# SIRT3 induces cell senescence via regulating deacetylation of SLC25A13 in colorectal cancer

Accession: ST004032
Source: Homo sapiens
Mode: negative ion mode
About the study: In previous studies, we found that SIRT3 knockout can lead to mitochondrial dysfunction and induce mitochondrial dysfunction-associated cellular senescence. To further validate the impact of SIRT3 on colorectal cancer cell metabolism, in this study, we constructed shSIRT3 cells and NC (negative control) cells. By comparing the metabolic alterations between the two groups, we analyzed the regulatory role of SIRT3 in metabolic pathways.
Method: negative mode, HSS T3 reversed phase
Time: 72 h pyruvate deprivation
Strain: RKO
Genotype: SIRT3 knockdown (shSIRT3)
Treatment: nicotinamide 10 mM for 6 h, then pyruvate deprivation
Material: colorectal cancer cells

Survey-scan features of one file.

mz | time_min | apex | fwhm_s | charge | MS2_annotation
354.2634 | 12.53 | 2.6e6 | 6 | 1 |
646.4240 | 12.53 | 2.5e6 | 6 | 1 |
115.9188 | 12.55 | 1.1e8 | 10 | - |
144.9215 | 12.55 | 4.7e7 | 6 | 1 |
116.9189 | 12.55 | 1.3e7 | 5 | 1 |
473.2805 | 12.55 | 9.5e6 | 18 | 1 | C28H42O4P-
132.9215 | 12.55 | 8.0e6 | 5 | - |
145.9217 | 12.55 | 5.5e6 | 5 | 1 |
107.0344 | 12.55 | 3.6e6 | 13 | - |
117.9171 | 12.55 | 3.0e6 | 10 | - |
716.5206 | 12.55 | 2.9e6 | 9 | 1 |
128.0334 | 12.56 | 4.3e6 | 35 | - |
299.2577 | 12.58 | 3.1e6 | 5 | 1 |
397.3053 | 12.59 | 2.9e6 | 4 | - |
249.1483 | 12.63 | 1.6e7 | 4 | 1 | C15H21O3-
106.0392 | 12.66 | 2.4e7 | 5 | - |
82.9523 | 12.71 | 7.6e6 | 7 | - |
144.9216 | 12.81 | 1.7e7 | 12 | - |
100.9317 | 12.81 | 5.7e6 | 14 | - |
116.9189 | 12.81 | 5.0e6 | 13 | - |
401.1407 | 12.81 | 4.0e6 | 4 | 1 |
99.9239 | 12.81 | 2.7e6 | 7 | - |
301.2159 | 12.82 | 4.8e6 | 4 | 1 | C20H29O2-
128.0334 | 12.97 | 3.2e6 | 16 | - |
132.9215 | 12.99 | 2.8e6 | 11 | - |
327.2315 | 13.00 | 2.4e7 | 5 | 1 |
427.1562 | 13.00 | 5.5e6 | 6 | 1 |
99.9239 | 13.00 | 3.1e6 | 18 | - |
271.2267 | 13.12 | 3.8e7 | 5 | 1 | C16H31O3-
83.0232 | 13.12 | 4.8e6 | 38 | - |
144.9215 | 13.17 | 2.8e7 | 7 | - |
303.2316 | 13.18 | 3.0e7 | 5 | 1 | C20H32O2 [M-H]-
403.1564 | 13.18 | 6.8e6 | 5 | 1 |
392.2427 | 13.18 | 5.6e6 | 4 | 1 |
319.2263 | 13.18 | 4.3e6 | 4 | 1 | C20H31O3-
374.2320 | 13.18 | 4.1e6 | 4 | 1 |
376.2477 | 13.18 | 3.6e6 | 4 | 1 |
128.0334 | 13.18 | 3.3e6 | 10 | - |
335.2214 | 13.18 | 2.7e6 | 4 | 1 |
317.2107 | 13.18 | 2.7e6 | 4 | 1 |
269.2110 | 13.20 | 2.7e6 | 6 | 1 | C16H29O3-
115.9188 | 13.22 | 9.5e7 | 13 | 1 |
297.2421 | 13.22 | 4.6e7 | 4 | 1 |
116.9266 | 13.22 | 2.1e7 | 17 | - |
82.9523 | 13.22 | 1.5e7 | 21 | - |
100.9317 | 13.22 | 1.2e7 | 7 | - |
116.9189 | 13.22 | 1.0e7 | 7 | 1 |
132.9215 | 13.22 | 6.1e6 | 9 | - |
99.9239 | 13.22 | 4.9e6 | 9 | - |
113.9243 | 13.22 | 4.6e6 | 9 | - |
342.2270 | 13.22 | 4.2e6 | 5 | - | C18H32NO5-
107.0344 | 13.22 | 4.1e6 | 11 | 1 |
145.9217 | 13.22 | 3.8e6 | 9 | - |
144.9215 | 13.23 | 3.6e7 | 6 | - |
409.2002 | 13.23 | 6.2e6 | 5 | 1 | C25H29O5-
253.2160 | 13.23 | 2.9e6 | 6 | 1 |
429.1719 | 13.25 | 4.1e6 | 5 | 1 |
329.2471 | 13.25 | 3.0e6 | 4 | 1 | C22H34O2 [M-H]-
353.1410 | 13.26 | 3.4e6 | 7 | 1 |
106.0391 | 13.29 | 3.3e7 | 6 | 1 |
83.0232 | 13.29 | 4.9e6 | 7 | - |
379.1565 | 13.33 | 5.9e6 | 7 | 1 |
112.9837 | 13.33 | 5.0e6 | 13 | - |
144.9215 | 13.36 | 3.5e7 | 7 | 1 |
368.2426 | 13.36 | 5.7e6 | 4 | 1 |
132.9215 | 13.36 | 5.3e6 | 8 | - |
99.9239 | 13.36 | 4.5e6 | 7 | - |
350.2321 | 13.36 | 4.3e6 | 5 | 1 | C20H32NO4-
352.2478 | 13.36 | 3.8e6 | 4 | 1 | C20H34NO4-
285.2422 | 13.36 | 2.6e6 | 4 | 1 | C17H33O3-
311.1673 | 13.38 | 1.9e7 | 20 | 1 | C17H27O3S-
473.2806 | 13.38 | 1.2e7 | 21 | 1 |
279.2316 | 13.38 | 3.7e6 | 6 | 1 |
107.0344 | 13.41 | 2.7e6 | 6 | - |
329.2471 | 13.41 | 2.5e6 | 5 | 1 | C22H34O2 [M-H]-
83.0232 | 13.42 | 3.3e6 | 7 | 1 |
293.1780 | 13.44 | 4.5e6 | 10 | - |
325.1828 | 13.46 | 4.0e7 | 20 | 1 | C18H29O3S-
339.1983 | 13.46 | 9.0e6 | 13 | 1 |
297.1516 | 13.46 | 4.9e6 | 19 | - |
265.1467 | 13.46 | 3.6e6 | 4 | 1 |
231.9302 | 13.47 | 1.4e7 | 15 | - |
189.9299 | 13.47 | 6.1e6 | 4 | - |
362.8739 | 13.47 | 3.8e6 | 3 | - |
209.9174 | 13.47 | 2.9e6 | 4 | - |
146.9213 | 13.47 | 2.7e6 | 5 | - |
478.2920 | 13.49 | 7.4e7 | 4 | 1 | LPE 18:1, C23H46NO7P [M-H]-
192.9272 | 13.49 | 1.8e7 | 4 | - |
174.9543 | 13.49 | 9.0e6 | 4 | - |
112.9837 | 13.49 | 8.2e6 | 38 | 1 |
597.3020 | 13.49 | 7.9e6 | 4 | 1 | LPI 18:1, C27H51O12P [M-H]-
90.9316 | 13.49 | 7.0e6 | 4 | - |
194.9226 | 13.49 | 7.0e6 | 4 | - |
540.3285 | 13.49 | 6.2e6 | 6 | 1 |
452.2765 | 13.49 | 5.5e6 | 4 | - | LPE 16:0, C21H44NO7P [M-H]-
599.3180 | 13.49 | 5.4e6 | 4 | 1 |
338.8574 | 13.49 | 5.3e6 | 6 | - |
436.2814 | 13.49 | 5.1e6 | 7 | 1 | C21H43NO6P-
834.5258 | 13.49 | 4.9e6 | 5 | 1 | PS 40:6, C46H78NO10P [M-H]-
885.5458 | 13.49 | 4.3e6 | 5 | 1 |
883.5308 | 13.49 | 4.1e6 | 5 | 1 | PI 38:5, C47H81O13P [M-H]-
464.3125 | 13.49 | 3.4e6 | 5 | 1 |
619.2862 | 13.49 | 2.9e6 | 4 | 1 |
509.2863 | 13.49 | 2.9e6 | 4 | 1 |
92.9271 | 13.49 | 2.6e6 | 4 | - |
146.9367 | 13.50 | 4.5e6 | 3 | - |
146.9640 | 13.50 | 4.1e6 | 5 | - |
747.5629 | 13.50 | 3.4e6 | 6 | 1 |
226.9076 | 13.50 | 2.5e6 | 6 | - |
207.9170 | 13.52 | 5.2e6 | 18 | - |
197.8881 | 13.52 | 4.5e6 | 8 | - |
224.9073 | 13.53 | 1.2e7 | 10 | - |
132.8659 | 13.53 | 6.3e6 | 10 | - |
187.8593 | 13.53 | 4.7e6 | 12 | 1 |
134.8632 | 13.53 | 3.8e6 | 9 | - |
146.9367 | 13.55 | 6.3e6 | 12 | 1 |
103.9183 | 13.55 | 4.1e6 | 16 | - |
190.9268 | 13.56 | 2.6e7 | 15 | 1 |
336.8572 | 13.56 | 7.1e6 | 11 | - |
128.0334 | 13.61 | 5.7e6 | 35 | - |
214.8784 | 13.64 | 1.3e7 | 13 | - |
216.8754 | 13.64 | 3.8e6 | 13 | - |
307.8546 | 13.64 | 2.9e6 | 18 | - |
241.8976 | 13.66 | 2.0e7 | 12 | 1 |
243.8979 | 13.72 | 6.2e6 | 9 | - |
215.8670 | 13.72 | 2.7e6 | 9 | - |
99.9238 | 13.74 | 4.3e6 | 4 | - |
173.9244 | 13.77 | 4.0e6 | 11 | 1 |
205.8381 | 13.79 | 3.4e6 | 9 | - |
207.8352 | 13.79 | 3.4e6 | 9 | - |
197.8063 | 13.80 | 5.3e6 | 9 | 1 |
195.8092 | 13.80 | 4.8e6 | 10 | - |
116.9195 | 13.80 | 2.8e6 | 9 | - |
290.8525 | 13.82 | 5.6e6 | 10 | 1 |
134.8927 | 13.82 | 3.7e6 | 7 | - |
116.9266 | 13.83 | 2.8e8 | 6 | 1 |
216.8522 | 13.83 | 3.8e7 | 4 | - |
117.9267 | 13.83 | 3.3e7 | 6 | 1 |
115.9188 | 13.83 | 3.1e7 | 8 | 1 |
114.9322 | 13.83 | 1.5e7 | 5 | - |
144.9215 | 13.83 | 1.2e7 | 5 | 1 |
89.0225 | 13.83 | 1.1e7 | 28 | - |
217.8523 | 13.83 | 8.7e6 | 4 | 1 |
99.9239 | 13.83 | 8.6e6 | 7 | - |
316.7771 | 13.83 | 7.8e6 | 5 | 1 |
261.8497 | 13.83 | 5.3e6 | 10 | 1 |
100.9317 | 13.83 | 4.1e6 | 8 | - |
214.8577 | 13.83 | 3.7e6 | 4 | - |
200.8572 | 13.83 | 2.6e6 | 5 | - |
218.8511 | 13.83 | 2.5e6 | 5 | - |
128.0334 | 13.88 | 3.7e6 | 47 | - |
579.0246 | 13.93 | 3.4e6 | 16 | 1 | Uridine 5'-diphosphoglucuronic acid, C15H22N2O18P2 [M-H]-
89.0225 | 14.34 | 1.5e7 | 4 | - |
88.9861 | 14.36 | 7.3e6 | 15 | - |
89.0225 | 14.41 | 1.7e7 | 23 | - |
88.9861 | 14.74 | 8.5e6 | 5 | - |
89.0226 | 14.81 | 1.7e7 | 10 | - |
88.9862 | 14.91 | 1.2e7 | 4 | - |
